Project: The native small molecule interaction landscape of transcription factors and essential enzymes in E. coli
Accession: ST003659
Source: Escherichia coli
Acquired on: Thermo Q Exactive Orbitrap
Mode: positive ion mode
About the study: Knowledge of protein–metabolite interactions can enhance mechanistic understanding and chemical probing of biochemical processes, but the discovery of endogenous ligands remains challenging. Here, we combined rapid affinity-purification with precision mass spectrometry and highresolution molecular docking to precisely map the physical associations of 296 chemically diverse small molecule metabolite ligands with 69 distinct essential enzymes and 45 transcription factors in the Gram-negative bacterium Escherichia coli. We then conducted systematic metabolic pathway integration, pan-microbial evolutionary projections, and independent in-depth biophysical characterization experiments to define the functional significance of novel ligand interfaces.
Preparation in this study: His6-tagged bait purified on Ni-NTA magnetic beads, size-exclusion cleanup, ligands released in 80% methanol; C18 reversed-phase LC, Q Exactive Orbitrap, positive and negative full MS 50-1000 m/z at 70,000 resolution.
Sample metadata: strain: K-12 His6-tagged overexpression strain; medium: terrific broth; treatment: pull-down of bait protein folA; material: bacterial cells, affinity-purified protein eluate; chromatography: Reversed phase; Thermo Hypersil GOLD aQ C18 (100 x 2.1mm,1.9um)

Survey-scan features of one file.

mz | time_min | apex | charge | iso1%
224.257 | 6.05 | 4.9e4 | - | -
419.118 | 6.05 | 4.7e4 | - | -
235.144 | 6.07 | 1.4e5 | - | -
377.177 | 6.07 | 7.1e4 | - | -
514.252 | 6.07 | 4.9e4 | - | -
235.333 | 6.09 | 1.9e5 | - | -
121.130 | 6.11 | 4.5e4 | - | -
152.070 | 6.11 | 4.3e4 | - | -
397.136 | 6.13 | 1.4e5 | - | -
342.196 | 6.13 | 8.2e4 | - | -
386.373 | 6.15 | 1.1e5 | - | -
317.218 | 6.18 | 6.7e4 | - | -
265.136 | 6.24 | 1.0e5 | - | -
118.158 | 6.30 | 1.2e5 | - | -
209.201 | 6.36 | 1.2e5 | - | -
329.246 | 6.40 | 8.1e4 | - | -
362.132 | 6.40 | 6.0e4 | - | -
368.151 | 6.42 | 8.9e4 | - | -
118.151 | 6.45 | 6.8e4 | - | -
403.109 | 6.47 | 8.1e4 | - | -
484.325 | 6.49 | 6.0e4 | - | -
342.197 | 6.49 | 5.7e4 | - | -
369.150 | 6.51 | 2.2e5 | - | -
400.109 | 6.51 | 6.9e4 | - | -
401.108 | 6.51 | 5.2e4 | - | -
470.326 | 6.51 | 5.2e4 | - | -
202.216 | 6.51 | 4.9e4 | - | -
218.189 | 6.53 | 9.7e4 | - | -
877.818 | 6.53 | 6.3e4 | - | -
363.183 | 6.55 | 1.0e5 | - | -
240.221 | 6.57 | 6.1e4 | - | -
323.180 | 6.57 | 5.7e4 | - | -
186.109 | 6.59 | 1.3e5 | - | -
492.403 | 6.61 | 6.0e4 | - | -
118.090 | 6.63 | 2.3e5 | - | -
483.381 | 6.63 | 9.9e4 | - | -
132.138 | 6.63 | 7.1e4 | - | -
204.250 | 6.65 | 9.3e4 | - | -
445.125 | 6.65 | 6.0e4 | - | -
390.285 | 6.65 | 4.5e4 | - | -
506.323 | 6.67 | 1.7e5 | - | -
363.147 | 6.67 | 1.6e5 | - | -
235.139 | 6.69 | 1.9e5 | - | -
520.339 | 6.69 | 6.7e4 | - | -
294.178 | 6.73 | 8.3e4 | - | -
117.986 | 6.73 | 7.3e4 | - | -
401.108 | 6.80 | 4.9e4 | - | -
564.364 | 6.82 | 1.2e5 | - | -
324.169 | 6.82 | 1.1e5 | - | -
572.330 | 6.84 | 2.4e5 | - | -
651.388 | 6.84 | 9.7e4 | - | -
483.381 | 6.84 | 8.6e4 | - | -
180.101 | 6.88 | 7.1e4 | - | -
548.370 | 6.92 | 2.4e5 | - | -
652.417 | 6.94 | 2.4e5 | - | -
362.132 | 6.94 | 1.0e5 | - | -
453.227 | 6.94 | 7.3e4 | - | -
359.133 | 6.94 | 7.2e4 | - | -
181.131 | 6.96 | 8.9e4 | - | -
381.127 | 6.96 | 8.5e4 | - | -
543.267 | 6.98 | 2.3e5 | - | -
123.091 | 7.00 | 1.3e5 | - | -
531.417 | 7.00 | 8.4e4 | - | -
241.230 | 7.00 | 7.9e4 | - | -
121.130 | 7.00 | 6.5e4 | - | -
365.133 | 7.04 | 1.4e5 | - | -
329.246 | 7.04 | 1.1e5 | - | -
192.174 | 7.04 | 1.1e5 | - | -
792.461 | 7.08 | 1.9e5 | - | -
547.412 | 7.08 | 1.5e5 | - | -
293.243 | 7.08 | 1.0e5 | - | -
564.364 | 7.10 | 1.4e5 | - | -
763.398 | 7.12 | 1.7e5 | - | -
976.650 | 7.12 | 1.4e5 | - | -
403.109 | 7.12 | 9.7e4 | - | -
740.469 | 7.14 | 1.5e5 | - | -
946.583 | 7.16 | 2.2e5 | - | -
468.331 | 7.16 | 1.8e5 | - | -
118.152 | 7.16 | 8.5e4 | - | -
812.525 | 7.18 | 2.1e5 | - | -
784.494 | 7.18 | 1.6e5 | - | -
624.385 | 7.18 | 1.2e5 | - | -
828.521 | 7.18 | 1.0e5 | - | -
117.986 | 7.20 | 9.5e4 | - | -
856.552 | 7.22 | 8.5e4 | - | -
265.364 | 7.24 | 1.5e5 | - | -
475.613 | 7.26 | 2.0e5 | - | -
155.154 | 7.26 | 1.4e5 | - | -
381.127 | 7.26 | 9.4e4 | - | -
220.245 | 7.28 | 2.0e5 | - | -
203.243 | 7.28 | 1.5e5 | - | -
192.174 | 7.28 | 1.2e5 | - | -
484.325 | 7.28 | 9.2e4 | - | -
390.285 | 7.34 | 9.5e4 | - | -
946.583 | 7.36 | 1.6e5 | - | -
990.607 | 7.36 | 1.4e5 | - | -
565.334 | 7.38 | 2.0e5 | - | -
1018.641 | 7.38 | 1.5e5 | - | -
425.376 | 7.38 | 1.4e5 | - | -
872.547 | 7.40 | 9.3e4 | - | -
